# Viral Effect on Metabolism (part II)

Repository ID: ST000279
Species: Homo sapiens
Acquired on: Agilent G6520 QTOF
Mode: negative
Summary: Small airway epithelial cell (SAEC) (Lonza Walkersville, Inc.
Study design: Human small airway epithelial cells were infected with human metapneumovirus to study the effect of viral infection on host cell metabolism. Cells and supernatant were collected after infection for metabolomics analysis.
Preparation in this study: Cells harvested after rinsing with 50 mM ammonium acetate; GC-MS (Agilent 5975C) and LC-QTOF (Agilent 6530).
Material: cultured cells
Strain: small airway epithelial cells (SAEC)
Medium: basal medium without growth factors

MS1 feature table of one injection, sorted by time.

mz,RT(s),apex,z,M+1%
96.970,950,2.6e3,-,-
138.979,950,2.1e3,-,-
264.038,951,1.5e3,-,-
171.064,951,1.3e3,-,-
345.005,951,1.2e3,-,-
784.149,951,1.1e3,-,-
565.316,951,9.1e2,-,-
174.952,952,2.4e3,-,-
78.959,952,2.1e3,-,-
264.041,952,1.4e3,-,-
535.036,952,1.3e3,-,-
336.897,952,1.1e3,-,-
405.031,952,1.0e3,-,-
305.044,952,9.8e2,-,-
193.982,952,9.6e2,-,-
291.032,952,9.5e2,-,-
603.003,953,2.2e3,-,-
145.015,953,1.9e3,-,-
263.039,953,1.3e3,-,-
234.916,953,1.1e3,-,-
273.017,953,1.1e3,-,-
134.919,955,1.3e3,-,-
230.989,955,1.3e3,-,-
307.076,955,1.3e3,-,-
274.055,955,8.8e2,-,-
118.944,956,1.9e3,-,-
330.983,956,1.0e3,-,-
188.977,957,1.3e3,-,-
297.204,957,9.0e2,-,-
288.950,958,1.9e3,-,-
344.030,958,1.4e3,-,-
175.163,958,1.2e3,-,-
270.937,958,1.1e3,-,-
477.328,958,9.5e2,-,-
258.921,959,1.8e3,-,-
329.029,959,1.1e3,-,-
344.025,960,2.0e3,-,-
664.115,960,1.8e3,1,39
198.955,960,1.3e3,-,-
253.072,960,1.1e3,-,-
447.062,960,9.4e2,-,-
249.020,961,2.5e3,-,-
325.022,961,9.9e2,-,-
487.276,963,1.4e3,-,-
365.230,963,1.4e3,-,-
304.168,963,9.4e2,-,-
188.937,964,1.5e3,-,-
180.992,964,1.1e3,-,-
565.324,964,9.4e2,-,-
280.985,964,9.3e2,-,-
463.290,965,1.6e3,-,-
230.991,965,9.4e2,-,-
583.352,966,1.1e3,-,-
275.106,967,1.1e3,-,-
450.313,969,1.4e3,-,-
345.010,970,1.6e3,-,-
424.032,971,1.7e3,-,-
390.020,972,1.6e3,-,-
427.996,972,1.1e3,-,-
670.089,972,9.9e2,-,-
324.031,973,2.1e3,-,-
405.999,973,1.9e3,-,-
390.017,973,1.5e3,-,-
715.099,973,1.5e3,-,-
391.246,973,1.2e3,-,-
624.407,973,1.1e3,-,-
731.076,973,1.0e3,-,-
625.397,973,8.9e2,-,-
210.999,974,1.4e3,-,-
550.036,976,1.7e3,1,27
122.133,978,1.5e3,-,-
242.966,979,2.6e3,-,-
226.993,979,1.8e3,-,-
461.293,980,1.4e3,-,-
249.015,983,2.4e3,-,-
432.268,983,1.2e3,-,-
263.037,984,1.3e3,-,-
166.140,985,1.2e3,-,-
215.037,987,9.2e2,-,-
271.009,988,9.9e2,-,-
583.341,990,1.3e3,-,-
285.038,990,1.2e3,-,-
255.026,990,9.7e2,-,-
583.348,991,1.1e3,-,-
604.068,992,2.6e3,1,29
487.272,992,8.9e2,-,-
249.017,993,2.4e3,-,-
188.939,993,1.5e3,-,-
448.270,993,1.4e3,-,-
423.278,993,1.1e3,-,-
463.290,994,1.8e3,-,-
489.277,994,1.5e3,-,-
210.913,994,1.4e3,-,-
192.068,994,1.2e3,-,-
304.171,994,9.0e2,-,-
330.978,995,1.0e3,-,-
130.993,995,9.1e2,-,-
404.235,997,1.0e3,-,-
253.020,998,1.4e3,-,-
209.068,1000,1.1e3,-,-
